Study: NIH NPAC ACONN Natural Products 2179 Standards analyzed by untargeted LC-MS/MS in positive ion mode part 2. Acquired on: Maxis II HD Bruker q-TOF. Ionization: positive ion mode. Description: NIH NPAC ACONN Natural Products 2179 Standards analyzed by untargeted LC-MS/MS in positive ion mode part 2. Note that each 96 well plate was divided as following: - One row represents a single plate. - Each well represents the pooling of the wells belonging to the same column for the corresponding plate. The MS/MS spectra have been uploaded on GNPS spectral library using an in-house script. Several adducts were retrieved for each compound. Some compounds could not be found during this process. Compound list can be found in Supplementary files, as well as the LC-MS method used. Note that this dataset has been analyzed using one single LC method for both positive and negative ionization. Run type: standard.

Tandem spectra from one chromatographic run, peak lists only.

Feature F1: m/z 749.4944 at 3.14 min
| m/z | rel. int. |
|---|---|
| 107.085 | 13 |
| 159.118 | 10 |
| 187.148 | 10 |
| 205.121 | 10 |
| 293.227 | 14 |
| 339.232 | 100 |
| 340.235 | 20 |
| 357.246 | 47 |
| 358.248 | 10 |
| 375.255 | 48 |

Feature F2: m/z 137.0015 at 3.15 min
| m/z | rel. int. |
|---|---|
| 77.988 | 54 |
| 86.002 | 33 |
| 86.993 | 100 |
| 94.992 | 17 |
| 95.008 | 83 |
| 95.999 | 85 |
| 97.001 | 13 |
| 104.014 | 47 |
| 116.004 | 9 |
| 125.010 | 12 |

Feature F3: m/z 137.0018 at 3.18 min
| m/z | rel. int. |
|---|---|
| 76.998 | 10 |
| 77.986 | 35 |
| 86.003 | 33 |
| 86.993 | 80 |
| 87.995 | 8 |
| 95.009 | 100 |
| 95.998 | 79 |
| 97.000 | 11 |
| 104.014 | 55 |
| 116.006 | 16 |

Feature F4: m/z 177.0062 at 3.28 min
| m/z | rel. int. |
|---|---|
| 86.003 | 22 |
| 86.995 | 16 |
| 95.009 | 100 |
| 96.006 | 31 |
| 104.014 | 53 |
| 105.012 | 10 |
| 116.006 | 23 |
| 117.004 | 17 |
| 125.011 | 13 |
| 126.010 | 12 |

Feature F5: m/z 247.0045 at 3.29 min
| m/z | rel. int. |
|---|---|
| 125.001 | 34 |
| 143.012 | 42 |
| 143.982 | 61 |
| 153.893 | 24 |
| 159.007 | 100 |
| 168.919 | 22 |
| 168.990 | 51 |
| 171.904 | 35 |
| 186.927 | 42 |
| 187.001 | 73 |

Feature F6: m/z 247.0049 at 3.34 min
| m/z | rel. int. |
|---|---|
| 90.904 | 20 |
| 140.997 | 18 |
| 143.012 | 37 |
| 143.983 | 27 |
| 153.896 | 38 |
| 159.007 | 100 |
| 168.990 | 28 |
| 171.904 | 41 |
| 186.927 | 42 |
| 187.002 | 50 |

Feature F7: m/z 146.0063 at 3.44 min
| m/z | rel. int. |
|---|---|
| 86.002 | 14 |
| 86.993 | 39 |
| 87.994 | 20 |
| 95.010 | 100 |
| 96.000 | 43 |
| 97.002 | 32 |
| 104.014 | 61 |
| 108.962 | 23 |
| 134.918 | 39 |
| 137.923 | 15 |

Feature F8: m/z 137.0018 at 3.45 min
| m/z | rel. int. |
|---|---|
| 77.989 | 19 |
| 86.003 | 9 |
| 86.992 | 56 |
| 95.010 | 100 |
| 95.982 | 12 |
| 96.000 | 48 |
| 97.009 | 4 |
| 104.013 | 53 |
| 116.005 | 7 |
| 125.007 | 4 |

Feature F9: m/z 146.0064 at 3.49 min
| m/z | rel. int. |
|---|---|
| 69.987 | 22 |
| 86.971 | 27 |
| 86.994 | 22 |
| 90.948 | 79 |
| 95.010 | 100 |
| 95.999 | 59 |
| 104.014 | 53 |
| 116.909 | 32 |
| 134.919 | 66 |
| 135.931 | 24 |

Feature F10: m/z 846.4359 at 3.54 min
| m/z | rel. int. |
|---|---|
| 107.086 | 11 |
| 119.086 | 100 |
| 120.089 | 8 |
| 135.081 | 60 |
| 136.085 | 3 |
| 147.066 | 4 |
| 281.140 | 15 |
| 415.214 | 68 |
| 416.217 | 15 |
| 432.239 | 5 |

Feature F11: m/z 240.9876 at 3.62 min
| m/z | rel. int. |
|---|---|
| 84.959 | 100 |
| 102.973 | 18 |
| 120.981 | 12 |
| 138.991 | 13 |
| 139.999 | 12 |
| 152.991 | 19 |
| 162.975 | 27 |
| 165.963 | 9 |
| 180.984 | 49 |
| 198.994 | 21 |

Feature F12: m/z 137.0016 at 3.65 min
| m/z | rel. int. |
|---|---|
| 71.030 | 7 |
| 77.987 | 27 |
| 86.002 | 39 |
| 86.992 | 45 |
| 87.088 | 5 |
| 95.009 | 100 |
| 95.998 | 71 |
| 102.953 | 7 |
| 104.014 | 56 |
| 116.006 | 16 |
